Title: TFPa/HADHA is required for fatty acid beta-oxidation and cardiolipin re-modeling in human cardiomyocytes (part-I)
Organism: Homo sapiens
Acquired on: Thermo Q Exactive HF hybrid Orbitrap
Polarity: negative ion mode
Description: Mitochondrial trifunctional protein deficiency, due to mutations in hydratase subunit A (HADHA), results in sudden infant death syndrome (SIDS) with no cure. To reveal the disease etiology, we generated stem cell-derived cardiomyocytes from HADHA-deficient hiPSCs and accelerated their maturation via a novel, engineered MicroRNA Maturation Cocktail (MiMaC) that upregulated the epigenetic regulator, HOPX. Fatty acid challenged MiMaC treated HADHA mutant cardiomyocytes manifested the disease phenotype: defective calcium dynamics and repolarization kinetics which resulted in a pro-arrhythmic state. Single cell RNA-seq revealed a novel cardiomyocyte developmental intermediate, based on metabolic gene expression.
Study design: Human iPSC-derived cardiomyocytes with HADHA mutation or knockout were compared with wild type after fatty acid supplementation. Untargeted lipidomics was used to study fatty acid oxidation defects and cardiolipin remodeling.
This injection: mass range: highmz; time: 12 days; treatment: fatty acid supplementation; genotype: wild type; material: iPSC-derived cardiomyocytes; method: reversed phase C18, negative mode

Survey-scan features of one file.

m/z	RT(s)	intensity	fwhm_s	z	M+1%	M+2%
1759.2459	391	1.4e4	2	1	104	71
1531.2329	391	1.4e4	3	-	-	-
1676.2408	391	1.3e4	2	-	-	-
1617.2688	391	4.2e4	3	1	120	66
1545.2550	391	3.2e4	5	-	-	-
1677.2468	391	2.7e4	3	-	-	-
1650.2543	391	2.5e4	6	-	-	-
1844.4213	391	2.1e4	3	-	-	-
1653.2368	391	1.8e4	7	-	-	-
1530.2333	391	1.5e4	3	-	-	-
1591.2523	392	8.4e4	3	1	106	62
1649.2430	392	2.3e4	5	-	-	-
1599.2158	392	1.9e4	1	-	-	-
1902.3381	392	1.4e4	5	1	88	-
1517.2369	392	7.2e4	4	1	75	39
1355.8779	392	6.8e4	4	-	-	-
1820.3412	392	4.3e4	4	1	99	-
1708.3544	392	3.2e4	4	1	87	-
1570.2637	392	3.2e4	5	1	29	-
1489.1856	392	2.4e4	3	1	80	63
1850.3656	392	2.2e4	4	1	103	85
1651.2456	392	2.0e4	6	1	82	-
1843.4098	392	1.7e4	2	-	-	-
1791.3426	392	1.7e4	5	-	-	-
1744.3306	393	7.9e4	5	1	75	50
1738.3414	393	6.9e4	4	1	105	-
1664.3342	393	6.2e4	5	-	-	-
1539.2615	393	5.9e4	3	1	91	-
1834.3604	393	5.4e4	4	1	112	80
1515.2263	393	4.9e4	5	1	78	-
1583.2498	393	4.3e4	2	1	97	51
1416.9037	393	3.1e4	5	1	42	-
1828.3327	393	3.1e4	5	1	93	64
1357.8837	393	2.6e4	4	1	35	-
1786.3442	393	2.4e4	4	1	87	105
1565.2325	393	2.1e4	4	1	92	-
1561.2404	393	1.8e4	4	1	90	-
1479.9859	393	1.8e4	8	-	-	-
1447.1387	393	1.4e4	2	1	84	62
1401.8818	393	1.4e4	4	1	78	41
1674.3611	393	6.0e4	3	-	-	-
1706.3552	393	4.6e4	4	-	-	-
1554.2778	393	3.0e4	4	1	60	-
1811.3964	393	2.0e4	3	1	54	-
1775.3460	393	2.0e4	4	-	-	-
1810.3019	393	2.0e4	1	-	-	-
1684.8642	393	1.9e4	3	-	-	-
1677.8642	393	1.6e4	3	2	108	-
1401.1143	393	1.6e4	4	-	-	-
1737.3456	393	1.4e4	5	-	-	-
1356.8809	393	5.4e4	4	-	-	-
1624.3474	393	4.2e4	4	1	102	-
1778.3333	393	1.3e4	5	-	-	-
1707.3555	393	5.0e4	4	-	-	-
1415.8996	393	3.9e4	4	-	-	-
1553.2751	393	3.1e4	4	-	-	-
1842.3513	393	2.4e4	5	1	91	-
1848.3757	393	2.4e4	4	1	106	-
1784.3357	393	2.2e4	1	-	-	-
1671.8493	393	1.7e4	3	1	136	-
1814.3288	393	1.6e4	3	-	-	-
1698.3521	393	1.5e4	4	-	-	-
1711.3463	393	1.4e4	5	-	-	-
1685.8613	393	1.6e4	3	1	105	-
1626.3547	394	2.4e4	4	1	38	-
1675.3608	394	2.1e4	4	-	-	-
1784.3575	394	2.2e4	2	-	-	-
1569.2597	394	7.4e4	5	-	-	-
1712.3288	394	4.8e4	4	-	-	-
1756.3474	394	4.3e4	5	-	-	-
1513.2461	394	3.4e4	4	-	-	-
1772.3430	394	2.2e4	5	-	-	-
1710.3442	394	2.1e4	5	-	-	-
1528.2622	394	1.8e4	4	1	54	-
1777.3364	394	1.5e4	4	-	-	-
1647.8281	394	1.5e4	3	-	-	-
1402.1164	394	1.5e4	3	-	-	-
1774.3407	394	2.0e4	4	-	-	-
1816.3376	394	1.9e4	4	-	-	-
1692.3292	394	1.7e4	3	1	96	82
1714.8394	394	1.6e4	3	2	322	-
1658.8463	394	1.4e4	3	1	113	-
1822.3547	394	3.7e4	5	1	68	78
1664.8565	394	1.7e4	3	2	191	-
1723.3210	394	1.6e4	5	1	96	-
1637.3144	395	7.6e4	4	1	44	18
1713.3314	395	5.7e4	4	1	102	-
1648.3450	395	4.0e4	4	1	23	-
1514.2509	395	3.5e4	4	-	-	-
1598.3328	395	2.8e4	3	1	104	55
1660.8352	395	2.4e4	3	1	90	50
1757.3399	395	2.2e4	4	1	92	92
1703.2894	395	2.1e4	4	1	103	-
1776.3423	395	1.7e4	4	-	-	-
1732.3070	395	1.7e4	5	-	-	-
1703.3747	395	1.6e4	3	-	-	-
1648.8256	395	1.5e4	3	1	59	-
1701.8305	395	1.4e4	4	1	114	-
1792.3312	395	1.4e4	5	1	92	-
1870.3239	395	1.4e4	5	-	-	-
1527.2579	395	1.8e4	4	-	-	-
1782.3400	395	2.5e4	5	-	-	-
1817.3399	395	1.7e4	4	-	-	-
1682.3277	395	2.7e4	5	1	112	-
1731.3136	395	2.5e4	5	-	-	-
1760.3281	395	2.0e4	4	1	83	-
1804.3138	395	1.4e4	5	1	89	-
1700.3295	396	5.4e4	3	1	105	72
1794.3282	396	3.8e4	4	1	85	64
1730.3056	396	3.4e4	5	-	-	-
1680.3417	396	3.0e4	4	1	109	-
1747.3169	396	2.8e4	6	1	87	-
1784.3132	396	2.2e4	2	-	-	-
1788.3463	396	2.1e4	1	-	-	-
1761.3317	396	1.7e4	4	1	118	-
1840.3247	396	1.4e4	5	1	73	-
1818.3189	396	1.4e4	4	-	-	-
1716.3255	396	5.4e4	4	1	104	100
1808.3448	396	4.1e4	4	1	110	78
1608.2947	396	3.8e4	3	-	-	-
1811.3014	396	2.6e4	4	1	76	50
1783.3404	396	2.5e4	5	-	-	-
1825.3364	396	2.4e4	5	1	102	75
1798.3128	396	2.3e4	3	1	91	96
1785.2905	396	1.9e4	2	-	-	-
1691.3152	396	1.9e4	3	-	-	-
1692.2804	396	1.9e4	2	1	116	-
1790.3481	396	1.8e4	5	-	-	-
1773.3337	396	1.6e4	5	-	-	-
1831.3295	396	1.5e4	4	-	-	-
1705.2975	396	1.4e4	4	-	-	-
1884.3149	396	1.3e4	5	1	84	-
1890.3397	396	1.3e4	5	1	93	66
1656.2984	396	1.7e4	3	1	125	-
1694.2635	397	2.0e4	3	-	-	-
1353.8645	403	1.6e4	4	1	80	-
1595.2833	408	1.5e4	3	-	-	-
1591.2713	408	4.6e4	3	-	-	-
1584.1719	408	2.4e4	3	1	95	51
1562.1902	408	2.4e4	3	1	96	-
1673.2765	408	1.4e4	3	-	-	-
1363.8853	408	5.5e4	4	1	81	41
1424.9154	408	2.3e4	4	1	43	-
1590.2684	409	4.1e4	3	-	-	-
1409.8922	409	1.4e4	4	-	-	-
1672.2756	409	1.3e4	3	-	-	-
1402.8703	410	4.1e4	4	-	-	-
1423.9092	410	2.7e4	4	-	-	-
1592.2714	410	2.2e4	3	-	-	-
1564.2568	410	1.7e4	3	1	124	75
1406.8615	410	7.7e4	4	-	-	-
1487.8638	410	3.1e4	4	-	-	-
1482.8746	410	3.1e4	4	1	74	-
1431.8042	410	3.0e4	4	1	81	-
1443.8446	410	2.2e4	3	-	-	-
1477.8327	410	2.1e4	4	-	-	-
1453.8749	410	1.6e4	4	-	-	-
1497.8616	410	1.5e4	3	-	-	-
1479.9012	410	8.7e4	3	-	-	-
1421.8830	410	7.0e4	4	-	-	-
1456.8573	410	6.9e4	3	1	81	-
1501.8832	410	4.3e4	4	-	-	-
1360.8555	410	4.3e4	4	1	49	-
1341.8818	410	4.0e4	4	-	-	-
1386.8857	410	3.5e4	4	1	29	-
1481.9056	410	3.1e4	4	-	-	-
1459.8345	410	2.5e4	4	-	-	-
1403.8791	410	1.5e4	4	1	28	-
1455.8541	411	8.0e4	4	-	-	-
1480.9029	411	7.3e4	3	-	-	-
1441.8467	411	3.5e4	4	1	87	-
1502.8859	411	3.5e4	3	1	39	-
1407.8658	411	3.3e4	4	-	-	-
1488.8673	411	2.5e4	4	-	-	-
1444.8389	411	1.6e4	3	1	41	-
1498.8614	411	1.5e4	3	-	-	-
1395.8286	411	6.0e4	4	1	73	-
1359.8509	411	5.8e4	4	-	-	-
1451.8651	411	5.1e4	4	1	85	-
1458.8410	411	4.2e4	4	-	-	-
1422.8642	411	3.2e4	4	1	50	20
1433.8036	411	2.8e4	4	1	65	-
1460.8280	411	1.8e4	3	-	-	-
1435.8398	411	1.8e4	3	1	64	35
1478.8394	411	1.7e4	4	-	-	-
1262.8010	421	2.0e4	4	1	79	-
1276.8179	422	3.4e4	4	1	69	29
1216.7949	422	2.3e4	4	1	62	-
1252.7739	422	1.4e4	4	1	77	59
1239.2829	423	9.1e4	3	1	76	61
1264.3027	423	7.7e4	3	1	122	-
1237.2840	423	5.8e4	3	1	119	-
1247.3131	423	2.5e4	3	1	113	-
1748.3584	433	1.6e4	4	-	-	-
1838.4004	433	1.4e4	3	-	-	-
1747.3721	434	1.4e4	3	-	-	-
1757.3937	434	3.6e4	3	-	-	-
1664.3579	434	3.6e4	3	1	105	-
1772.4109	434	2.2e4	3	-	-	-
1773.3925	434	2.1e4	3	1	83	51
